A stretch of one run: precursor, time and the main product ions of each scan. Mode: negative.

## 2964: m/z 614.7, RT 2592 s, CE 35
s [>33%]: 568.6, 569.6, 596.3
m [8-33%]: 393.5, 404.4, 470.5, 510.1, 526.6, 546.6, 549.9, 553.6, 570.5, 592.1, 594.4, 597.0, 604.0, 605.4
w [<8%]: 298.4, 377.0, 434.2, 468.9, 530.1, 555.1, 571.2, 586.0

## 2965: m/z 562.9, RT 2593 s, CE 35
s [>33%]: 414.3, 516.9, 544.7, 545.6, 550.8, 555.0
m [8-33%]: 268.9, 309.0, 436.8, 488.9, 494.8, 508.6, 517.5, 518.5, 526.8, 535.7

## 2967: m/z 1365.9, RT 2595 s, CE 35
s [>33%]: 1205.9

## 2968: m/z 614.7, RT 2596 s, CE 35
s [>33%]: 223.9, 429.7, 525.9, 568.7, 583.1, 584.0, 586.2, 597.0, 606.7
m [8-33%]: 212.2, 340.3, 430.8, 436.9, 454.2, 466.4, 511.0, 540.5, 569.9, 593.2, 596.3, 598.0, 604.9, 605.9

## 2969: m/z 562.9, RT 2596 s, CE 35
s [>33%]: 517.2, 539.8, 545.0
m [8-33%]: 415.1, 449.4, 473.0, 479.2, 488.9, 494.9, 517.9, 518.7, 526.8, 528.0, 541.2, 562.6
w [<8%]: 400.8, 473.7

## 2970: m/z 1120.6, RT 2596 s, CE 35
s [>33%]: 1080.9
m [8-33%]: 1032.9, 1064.0, 1101.9

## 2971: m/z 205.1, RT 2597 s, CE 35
s [>33%]: 187.1
w [<8%]: 161.1

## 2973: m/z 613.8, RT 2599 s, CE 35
s [>33%]: 468.3, 519.9, 539.8, 567.9, 581.8, 590.7, 595.5, 596.1, 613.7
m [8-33%]: 308.0, 368.9, 450.3, 457.1, 476.0, 491.2, 510.5, 518.4, 523.7, 528.1, 550.9, 551.7, 567.1, 570.0, 576.3, 577.7, 584.3, 605.1

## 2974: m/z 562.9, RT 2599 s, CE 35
s [>33%]: 491.0, 495.0, 510.6, 516.8, 540.6, 544.7, 555.2
m [8-33%]: 363.2, 387.0, 417.1, 466.4, 519.2, 519.9, 527.1
w [<8%]: 148.7, 324.3, 477.2

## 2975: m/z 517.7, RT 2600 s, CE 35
s [>33%]: 450.2, 455.0, 471.3, 472.2, 499.9
m [8-33%]: 184.9, 307.3, 420.9, 427.6, 444.9, 473.1, 473.9, 488.6, 489.7, 495.0, 497.0, 498.8, 508.3
w [<8%]: 249.2, 432.8, 502.8, 509.0

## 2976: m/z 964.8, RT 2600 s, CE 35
s [>33%]: 317.2, 841.4, 918.8, 937.4
m [8-33%]: 690.5, 874.9, 902.7, 909.2
w [<8%]: 905.6

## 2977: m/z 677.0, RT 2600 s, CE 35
s [>33%]: 654.8, 658.8
m [8-33%]: 423.5, 590.6, 614.9, 616.0, 621.7, 630.7, 660.9
w [<8%]: 603.9, 636.2

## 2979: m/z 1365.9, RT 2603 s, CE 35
s [>33%]: 1206.2, 1260.5

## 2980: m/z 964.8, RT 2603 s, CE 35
s [>33%]: 878.4, 906.5

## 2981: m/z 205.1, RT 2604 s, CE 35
s [>33%]: 187.1

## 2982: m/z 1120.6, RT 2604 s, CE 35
s [>33%]: 831.0, 928.4, 1056.6, 1058.8, 1064.9, 1102.3
m [8-33%]: 1097.3

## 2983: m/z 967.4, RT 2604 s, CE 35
s [>33%]: 806.0, 864.1, 939.1, 949.8
m [8-33%]: 807.1, 920.7, 947.8, 953.3

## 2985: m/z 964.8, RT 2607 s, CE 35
s [>33%]: 945.1, 947.0, 964.6
m [8-33%]: 878.6, 907.4

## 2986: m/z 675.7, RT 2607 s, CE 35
s [>33%]: 420.1, 616.9, 621.2, 629.6, 644.9, 650.8, 657.9, 658.5, 665.9
m [8-33%]: 419.1, 545.9, 631.5

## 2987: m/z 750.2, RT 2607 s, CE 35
s [>33%]: 612.9, 653.0, 676.6, 693.2, 703.9, 706.8, 708.9, 723.7, 731.1, 732.0, 741.3
m [8-33%]: 685.9, 714.1, 727.8, 729.9, 735.7

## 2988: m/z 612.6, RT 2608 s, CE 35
s [>33%]: 566.7, 594.9
m [8-33%]: 496.0, 528.6, 542.0, 559.2, 567.6, 569.3, 576.0, 594.0, 603.6, 604.3, 605.2, 612.6
w [<8%]: 538.0

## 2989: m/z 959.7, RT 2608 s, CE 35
s [>33%]: 835.7, 941.6
m [8-33%]: 861.1
w [<8%]: 891.2

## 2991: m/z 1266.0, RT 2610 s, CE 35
s [>33%]: 1106.1
m [8-33%]: 890.0
w [<8%]: 1208.8

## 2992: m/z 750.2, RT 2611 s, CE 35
s [>33%]: 663.0, 688.4, 692.9, 694.7, 703.9, 718.4, 731.6
m [8-33%]: 603.7, 696.0, 697.8, 706.6, 713.6
w [<8%]: 334.0

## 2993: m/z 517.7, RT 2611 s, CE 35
s [>33%]: 425.2, 445.1, 471.3, 481.7, 499.4
m [8-33%]: 197.2, 370.0, 421.1, 449.8, 450.5, 472.0, 508.3

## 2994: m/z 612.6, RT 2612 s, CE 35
s [>33%]: 467.0, 468.2, 567.0, 589.2, 590.8
m [8-33%]: 525.5, 544.3, 549.2, 568.7, 576.1, 593.4, 594.1, 595.0, 604.2
w [<8%]: 337.1, 387.4, 567.7

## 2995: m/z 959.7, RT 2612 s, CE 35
s [>33%]: 907.4, 932.8
m [8-33%]: 368.1, 543.6, 887.9, 942.5, 959.3

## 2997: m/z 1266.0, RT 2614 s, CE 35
s [>33%]: 1106.0
m [8-33%]: 1006.0, 1217.5, 1247.9
w [<8%]: 1090.2, 1107.9

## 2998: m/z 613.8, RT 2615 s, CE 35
s [>33%]: 426.0, 521.2, 549.9, 568.2, 570.9, 591.4, 595.4, 596.0, 606.2, 613.6
m [8-33%]: 415.3, 456.1, 540.1, 546.1, 553.1, 554.3, 567.1, 599.1

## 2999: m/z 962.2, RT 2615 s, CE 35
s [>33%]: 784.2, 918.8
m [8-33%]: 808.8, 879.3, 898.1, 940.4

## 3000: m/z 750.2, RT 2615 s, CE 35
s [>33%]: 564.7, 674.3, 706.2, 719.2, 723.2, 726.8, 741.5
m [8-33%]: 549.4, 595.0, 652.8, 663.8, 665.5, 694.0, 704.0, 713.8, 730.2, 732.2
w [<8%]: 672.4

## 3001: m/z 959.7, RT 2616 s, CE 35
s [>33%]: 941.4
m [8-33%]: 862.7, 929.1, 951.4

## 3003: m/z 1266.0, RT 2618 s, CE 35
s [>33%]: 1105.9
m [8-33%]: 1247.4
w [<8%]: 1250.7, 1257.4

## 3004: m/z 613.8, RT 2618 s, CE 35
s [>33%]: 567.9, 596.0
m [8-33%]: 471.8, 506.0, 513.0, 541.7, 545.1, 562.3, 569.1, 570.2, 577.3, 590.7, 594.7, 603.8, 604.4
w [<8%]: 356.1, 401.0, 412.3, 555.8, 593.9, 595.3

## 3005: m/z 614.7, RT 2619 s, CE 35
s [>33%]: 452.3, 585.1, 596.4
m [8-33%]: 501.3, 524.2, 528.0, 546.7, 553.8, 568.0, 568.9, 570.4, 582.7, 589.9, 594.8, 605.3, 614.8
w [<8%]: 439.1, 441.2, 444.9, 500.2, 558.1

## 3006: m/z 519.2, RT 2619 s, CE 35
s [>33%]: 472.9
m [8-33%]: 167.1, 361.2, 375.1, 387.3, 401.3, 423.0, 429.3, 445.1, 445.7, 449.1, 462.3, 473.9, 487.2, 490.8, 501.1, 501.8, 509.4
w [<8%]: 444.2, 449.7, 457.2

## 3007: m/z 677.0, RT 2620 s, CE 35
s [>33%]: 401.4, 518.8, 546.1, 620.7, 630.6, 658.4
m [8-33%]: 578.5, 592.8, 609.8, 627.1, 632.3, 641.5, 653.5, 662.4, 667.4
w [<8%]: 412.0, 669.7

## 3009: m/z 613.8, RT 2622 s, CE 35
s [>33%]: 590.7, 596.0, 604.3
m [8-33%]: 398.5, 484.9, 500.2, 504.0, 525.9, 546.9, 555.3, 568.0, 569.5, 572.7, 586.6, 592.1, 595.2
w [<8%]: 484.2, 551.5, 567.2, 577.9

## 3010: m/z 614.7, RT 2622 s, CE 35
s [>33%]: 480.2, 568.1, 568.9, 591.4, 597.7, 605.9
m [8-33%]: 351.1, 460.3, 505.0, 518.0, 525.9, 534.9, 547.0, 556.8, 565.5, 570.0, 571.7, 583.4, 595.8, 596.6

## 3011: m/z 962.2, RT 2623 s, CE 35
s [>33%]: 819.9, 907.9

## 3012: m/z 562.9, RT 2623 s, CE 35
s [>33%]: 466.2, 468.7, 472.9, 499.7, 501.1, 505.1, 506.8, 516.2, 517.2, 518.4, 521.8, 540.0, 542.1, 544.6, 562.8
m [8-33%]: 345.4, 399.2, 494.6, 502.0, 534.3, 540.9, 545.2, 554.0

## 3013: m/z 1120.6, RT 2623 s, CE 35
s [>33%]: 850.4, 1061.7, 1076.0, 1105.1, 1106.8

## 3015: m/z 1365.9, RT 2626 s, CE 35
s [>33%]: 1206.1
m [8-33%]: 1297.3

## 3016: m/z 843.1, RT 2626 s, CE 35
s [>33%]: 739.5, 762.1, 782.0, 807.2, 825.3, 826.2
m [8-33%]: 697.1, 774.8, 780.3, 796.7, 799.4, 818.8

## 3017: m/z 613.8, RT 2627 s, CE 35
s [>33%]: 378.3, 546.1, 567.0, 570.0, 595.9, 604.4
m [8-33%]: 340.8, 360.4, 467.2, 477.9, 479.0, 508.1, 523.9, 529.4, 544.7, 555.0, 567.8, 577.1, 577.8
w [<8%]: 516.5

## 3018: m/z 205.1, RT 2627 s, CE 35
s [>33%]: 187.0
w [<8%]: 189.0

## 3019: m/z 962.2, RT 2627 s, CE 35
s [>33%]: 915.7, 919.5, 938.9
m [8-33%]: 900.7, 905.0

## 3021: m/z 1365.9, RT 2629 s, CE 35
s [>33%]: 1178.4, 1334.6
m [8-33%]: 1347.8

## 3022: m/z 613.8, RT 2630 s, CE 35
s [>33%]: 523.3, 543.0, 567.2, 569.5, 584.4, 591.3
m [8-33%]: 388.1, 437.9, 467.7, 469.3, 526.7, 540.3, 555.7, 559.0, 560.9, 568.2, 587.0, 594.3, 595.1, 596.2, 605.6

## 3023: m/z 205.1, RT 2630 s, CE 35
s [>33%]: 187.1
w [<8%]: 189.0

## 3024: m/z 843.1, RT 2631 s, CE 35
s [>33%]: 672.9, 715.0, 822.7, 825.0
m [8-33%]: 707.0, 796.6, 798.5, 840.5

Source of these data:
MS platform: LTQ-FT (Thermo Fisher Scientific)
Sample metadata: blank injection
Study: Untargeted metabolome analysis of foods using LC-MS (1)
